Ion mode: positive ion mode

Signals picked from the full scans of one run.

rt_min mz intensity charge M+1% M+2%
0.72 298.940 4.7e1 - - -
0.72 740.831 4.5e1 - - -
0.72 803.797 4.4e1 - - -
0.72 851.786 4.3e1 - - -
0.72 695.802 3.7e1 - - -
0.72 451.889 3.6e1 - - -
0.72 590.822 3.4e1 - - -
0.72 515.873 3.4e1 - - -
0.72 779.800 3.3e1 - - -
0.73 268.947 1.5e2 - - -
0.73 412.921 1.4e2 - - -
0.73 413.870 1.3e2 - - -
0.73 385.916 1.3e2 - - -
0.73 525.899 1.3e2 - - -
0.73 411.919 1.2e2 - - -
0.73 644.857 1.2e2 1 49 -
0.73 110.264 1.1e2 - - -
0.73 110.312 1.1e2 - - -
0.73 544.866 1.1e2 - - -
0.73 899.791 1.1e2 - - -
0.73 770.832 1.0e2 1 74 -
0.73 786.812 9.9e1 1 63 59
0.73 898.793 9.7e1 - - -
0.73 626.856 9.0e1 - - -
0.73 527.896 8.8e1 - - -
0.73 416.879 8.7e1 - - -
0.73 512.881 8.5e1 - - -
0.73 785.813 8.3e1 - - -
0.73 123.040 7.8e1 - - -
0.73 222.908 7.8e1 - - -
0.73 698.807 6.9e1 - - -
0.73 916.765 6.8e1 - - -
0.73 446.865 6.4e1 - - -
0.73 582.857 6.2e1 - - -
0.73 629.860 5.9e1 - - -
0.73 267.929 5.8e1 - - -
0.73 224.907 5.6e1 - - -
0.73 690.813 5.4e1 - - -
0.73 801.785 5.3e1 - - -
0.73 757.811 5.2e1 - - -
0.73 886.801 4.7e1 - - -
0.73 700.806 4.6e1 - - -
0.73 918.768 4.6e1 - - -
0.73 883.799 4.5e1 - - -
0.73 882.802 4.5e1 - - -
0.73 255.939 4.5e1 - - -
0.73 917.783 4.4e1 - - -
0.73 583.861 4.4e1 - - -
0.73 697.794 4.2e1 - - -
0.73 816.771 3.9e1 1 82 -
0.73 185.962 3.7e1 - - -
0.73 774.803 3.7e1 - - -
0.73 809.787 3.7e1 - - -
0.73 737.800 3.6e1 - - -
0.73 745.802 3.5e1 - - -
0.73 904.776 3.4e1 1 90 -
0.73 738.795 3.4e1 - - -
0.74 216.948 1.6e2 - - -
0.74 524.898 1.3e2 - - -
0.74 270.945 9.5e1 - - -
0.74 514.883 8.1e1 - - -
0.74 269.946 7.3e1 - - -
0.74 445.864 6.1e1 - - -
0.74 530.861 5.9e1 - - -
0.74 105.004 5.8e1 - - -
0.74 742.828 4.5e1 - - -
0.74 498.899 4.4e1 - - -
0.74 152.038 4.2e1 - - -
0.74 151.952 3.8e1 - - -
0.74 314.922 1.2e2 - - -
0.79 294.843 1.5e2 - - -
0.79 442.790 1.3e2 - - -
0.79 1348.327 7.9e1 - - -
0.83 507.961 1.5e2 - - -
0.84 174.895 1.4e2 - - -
0.84 358.918 7.6e1 - - -
0.85 105.111 1.2e2 - - -
0.85 395.053 8.6e1 - - -
0.85 104.357 6.5e1 - - -
0.85 104.402 3.6e1 - - -
0.86 102.055 8.2e1 - - -
0.86 252.012 4.6e1 - - -
0.87 149.070 4.4e1 - - -
0.88 219.027 7.3e1 - - -
0.88 605.010 5.5e1 - - -
0.90 301.042 1.6e2 - - -
0.90 301.037 1.3e2 - - -
0.90 304.155 6.2e1 - - -
0.91 323.070 1.3e2 - - -
0.91 293.059 9.2e1 - - -
0.92 117.072 1.3e2 - - -
0.92 824.145 1.2e2 - - -
0.92 235.090 1.1e2 - - -
0.92 1201.241 8.9e1 - - -
0.92 191.104 7.0e1 - - -
0.93 145.049 1.4e2 - - -
0.93 739.155 1.3e2 - - -
0.93 475.169 1.3e2 - - -
0.93 441.098 1.3e2 - - -
0.93 652.237 1.2e2 - - -
0.93 651.237 1.2e2 - - -
0.93 448.158 1.1e2 - - -
0.93 133.061 1.1e2 - - -
0.93 725.188 9.0e1 - - -
0.93 610.204 7.5e1 - - -
0.93 1047.298 6.1e1 - - -
0.93 1544.384 5.5e1 - - -
0.93 432.165 4.7e1 - - -
0.94 343.123 1.4e2 - - -
0.94 112.074 1.3e2 - - -
0.94 279.045 1.3e2 - - -
0.94 261.036 1.3e2 - - -
0.94 436.132 1.1e2 - - -
0.94 119.016 1.1e2 - - -
0.94 177.039 1.0e2 - - -
0.94 360.144 9.9e1 - - -
0.94 163.059 9.0e1 - - -
0.94 837.130 8.0e1 - - -
0.94 738.145 6.9e1 - - -
0.94 396.046 6.8e1 - - -
0.94 351.071 6.7e1 - - -
0.94 397.050 5.7e1 - - -
0.94 258.105 4.9e1 - - -
0.94 975.256 4.6e1 - - -
0.94 129.019 4.4e1 - - -
0.94 106.049 3.5e1 - - -
0.95 384.077 7.0e1 - - -
0.95 337.085 6.8e1 - - -
0.95 249.037 4.4e1 - - -
0.96 495.012 4.4e1 - - -
0.96 702.077 3.9e1 - - -
0.96 679.054 3.7e1 - - -
0.96 213.059 3.8e1 - - -
1.00 460.199 6.5e1 - - -
1.01 435.957 6.7e1 - - -
1.01 397.039 3.3e1 - - -
1.02 230.989 6.1e1 - - -
1.02 131.047 5.4e1 - - -
1.02 229.963 3.4e1 - - -
1.08 332.996 5.2e1 - - -
1.12 157.013 3.2e1 - - -
1.12 277.027 4.0e1 - - -
1.13 113.961 5.3e1 - - -
1.14 158.964 4.0e1 - - -
1.17 435.956 5.9e1 - - -
1.18 346.041 3.6e1 - - -
1.19 705.077 5.6e1 1 36 36
1.20 334.003 8.1e1 - - -
1.22 129.018 4.0e1 - - -
1.23 177.039 9.6e1 - - -
1.23 141.016 8.2e1 - - -
1.23 263.010 3.3e1 - - -
1.24 256.080 4.8e1 - - -
1.24 124.039 4.7e1 - - -
1.31 130.085 1.2e2 - - -
1.31 348.066 5.7e1 - - -
1.31 436.129 5.4e1 - - -
1.32 280.085 6.1e1 - - -
1.32 146.090 5.3e1 - - -
1.32 263.080 3.4e1 - - -
1.33 280.082 6.6e1 - - -
1.34 435.950 3.7e1 - - -
1.35 128.950 4.0e1 - - -
1.35 397.983 3.2e1 - - -
1.36 413.957 5.0e1 - - -
1.42 150.056 1.2e2 1 11 -
1.42 705.076 1.1e2 - - -
1.43 277.029 3.7e1 - - -
1.44 158.002 3.4e1 - - -
1.45 133.031 9.8e1 - - -
1.45 346.039 4.7e1 - - -
1.45 130.966 3.3e1 - - -
1.46 251.069 1.1e2 1 15 -
1.46 162.021 1.1e2 - - -
1.46 975.201 9.5e1 1 90 38
1.46 362.005 3.8e1 - - -
1.47 340.077 8.9e1 - - -
1.47 308.516 6.6e1 - - -
1.47 308.591 4.5e1 - - -
1.48 361.002 4.2e1 - - -
1.48 147.072 4.1e1 - - -
1.48 290.083 4.0e1 - - -
1.49 721.043 5.0e1 - - -
1.50 113.961 5.2e1 - - -
1.51 482.100 1.5e2 - - -
1.51 665.111 3.7e1 - - -
1.51 413.958 3.6e1 - - -
1.51 428.032 3.7e1 - - -
1.53 1023.145 5.0e1 - - -
1.54 336.000 3.4e1 - - -
1.56 362.971 4.9e1 - - -
1.56 677.065 5.1e1 - - -
1.58 196.043 4.5e1 - - -
1.58 415.960 4.1e1 - - -
1.61 120.027 3.8e1 - - -
1.62 661.085 3.5e1 - - -
1.62 360.040 1.0e2 - - -
1.62 287.966 8.9e1 - - -
1.62 677.069 7.7e1 - - -
1.62 663.071 7.2e1 - - -
